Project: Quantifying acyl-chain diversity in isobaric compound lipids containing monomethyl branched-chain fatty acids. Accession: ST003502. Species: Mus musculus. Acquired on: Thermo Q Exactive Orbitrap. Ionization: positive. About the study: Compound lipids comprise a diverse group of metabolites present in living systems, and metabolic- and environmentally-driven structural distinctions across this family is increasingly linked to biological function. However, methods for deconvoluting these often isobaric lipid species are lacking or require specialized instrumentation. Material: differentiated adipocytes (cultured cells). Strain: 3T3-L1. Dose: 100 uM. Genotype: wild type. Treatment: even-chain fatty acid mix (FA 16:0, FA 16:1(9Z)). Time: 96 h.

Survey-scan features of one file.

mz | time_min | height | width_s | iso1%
640.6234 | 21.84 | 1.8e6 | 6 | 39
808.7019 | 21.84 | 1.3e6 | 10 | 55
547.4718 | 21.84 | 1.1e6 | 10 | 40
519.4403 | 21.84 | 5.7e5 | 6 | -
782.6848 | 21.84 | 4.5e5 | 37 | -
704.5817 | 21.85 | 7.9e5 | 7 | 57
813.6562 | 21.85 | 6.4e5 | 6 | 59
789.6835 | 21.86 | 7.6e5 | 7 | 57
602.5867 | 21.88 | 2.2e6 | 6 | 44
620.5971 | 21.88 | 1.8e6 | 6 | 46
730.5977 | 21.88 | 9.0e5 | 7 | 53
642.5806 | 21.88 | 8.0e5 | 5 | 42
803.5429 | 21.88 | 6.7e5 | 19 | 48
832.6640 | 21.89 | 1.6e6 | 7 | 48
810.6805 | 21.89 | 1.2e6 | 7 | 63
664.5871 | 21.89 | 5.5e5 | 7 | 42
711.5528 | 21.89 | 4.5e5 | 19 | 64
631.5273 | 21.91 | 6.1e5 | 7 | 46
605.5106 | 21.91 | 5.0e5 | 5 | 37
706.5973 | 21.92 | 3.4e6 | 16 | 51
736.6442 | 21.92 | 3.2e6 | 8 | 53
750.6595 | 21.92 | 3.0e6 | 6 | 41
764.6756 | 21.92 | 1.8e6 | 8 | -
701.5113 | 21.92 | 1.8e6 | 7 | 45
626.5718 | 21.92 | 1.4e6 | 6 | 56
792.6708 | 21.92 | 1.2e6 | 12 | 60
575.5022 | 21.92 | 1.0e6 | 7 | 43
828.6786 | 21.92 | 5.7e5 | 10 | -
782.6494 | 21.92 | 5.2e5 | 10 | 43
600.5550 | 21.92 | 4.8e5 | 4 | 55
591.5349 | 21.92 | 4.8e5 | 7 | 52
565.5190 | 21.92 | 4.6e5 | 5 | 53
327.2886 | 21.92 | 3.9e5 | 5 | -
675.4956 | 21.94 | 3.9e6 | 8 | 41
745.5941 | 21.94 | 2.1e6 | 10 | 50
467.3724 | 21.94 | 1.9e6 | 9 | 29
409.3305 | 21.94 | 1.4e6 | 7 | 31
823.6653 | 21.94 | 1.2e6 | 8 | 44
805.6518 | 21.94 | 6.7e5 | 10 | -
1322.0716 | 21.94 | 6.4e5 | 5 | 90
637.5405 | 21.94 | 5.6e5 | 5 | 35
655.6155 | 21.94 | 4.2e5 | 8 | -
811.6416 | 21.94 | 3.8e5 | 10 | -
1296.0550 | 21.95 | 1.4e6 | 5 | 76
523.4711 | 21.95 | 6.2e5 | 6 | 34
1049.7992 | 21.95 | 4.4e5 | 10 | -
649.4814 | 21.95 | 4.1e5 | 9 | -
727.5066 | 21.95 | 4.0e5 | 7 | 44
769.6741 | 21.95 | 3.9e5 | 11 | 22
717.4814 | 21.97 | 4.6e5 | 8 | 56
797.6272 | 21.97 | 4.4e5 | 11 | 66
831.6667 | 21.97 | 3.8e5 | 11 | -
654.6131 | 21.98 | 8.1e5 | 7 | -
493.3884 | 21.98 | 6.2e5 | 10 | 32
766.6544 | 21.99 | 3.8e6 | 10 | 53
771.6095 | 21.99 | 1.5e6 | 10 | 56
794.6863 | 21.99 | 7.9e5 | 15 | -
810.6364 | 21.99 | 3.8e5 | 7 | -
616.6027 | 22.01 | 9.6e5 | 5 | 44
634.6125 | 22.01 | 8.5e5 | 6 | 46
820.7035 | 22.01 | 5.1e5 | 41 | 65
369.2995 | 22.02 | 4.1e5 | 7 | 20
806.6009 | 22.02 | 3.8e5 | 8 | 62
633.5059 | 22.04 | 2.2e6 | 12 | 42
784.6207 | 22.04 | 1.6e6 | 9 | 62
734.6293 | 22.04 | 3.8e5 | 18 | -
758.6048 | 22.05 | 3.9e6 | 7 | 49
355.2835 | 22.05 | 1.1e6 | 11 | 24
780.5874 | 22.05 | 1.1e6 | 6 | 43
631.5571 | 22.05 | 4.2e5 | 14 | -
853.6883 | 22.05 | 4.0e5 | 9 | -
827.6710 | 22.07 | 5.0e5 | 21 | -
615.5793 | 22.08 | 3.7e6 | 7 | 44
638.6557 | 22.08 | 2.8e6 | 7 | 44
664.5869 | 22.08 | 2.7e6 | 6 | 45
820.6632 | 22.08 | 1.8e6 | 6 | 51
652.6714 | 22.08 | 1.8e6 | 7 | 48
798.6807 | 22.08 | 1.7e6 | 6 | 53
310.3098 | 22.08 | 1.6e6 | 6 | 22
669.5432 | 22.08 | 1.3e6 | 6 | 45
974.7499 | 22.08 | 1.2e6 | 6 | 66
780.6700 | 22.08 | 1.1e6 | 7 | 59
996.7317 | 22.08 | 8.3e5 | 6 | 60
1208.1708 | 22.08 | 7.3e5 | 6 | 83
637.6346 | 22.08 | 5.4e5 | 7 | -
718.5978 | 22.08 | 4.5e5 | 17 | 48
760.5825 | 22.08 | 3.8e5 | 6 | -
341.3044 | 22.09 | 7.2e5 | 6 | 27
823.7201 | 22.09 | 5.0e5 | 10 | -
309.3259 | 22.09 | 4.3e5 | 7 | -
760.6166 | 22.12 | 8.8e5 | 10 | 42
796.7005 | 22.12 | 6.7e5 | 18 | 54
535.4717 | 22.12 | 6.6e5 | 7 | 37
590.5871 | 22.12 | 5.5e5 | 6 | 40
608.5969 | 22.12 | 4.5e5 | 6 | 50
786.6315 | 22.12 | 4.5e5 | 12 | -
801.6557 | 22.12 | 4.0e5 | 7 | 79
832.7029 | 22.12 | 4.0e5 | 9 | -
860.7333 | 22.14 | 1.9e6 | 6 | 65
865.6889 | 22.14 | 8.4e5 | 7 | 55
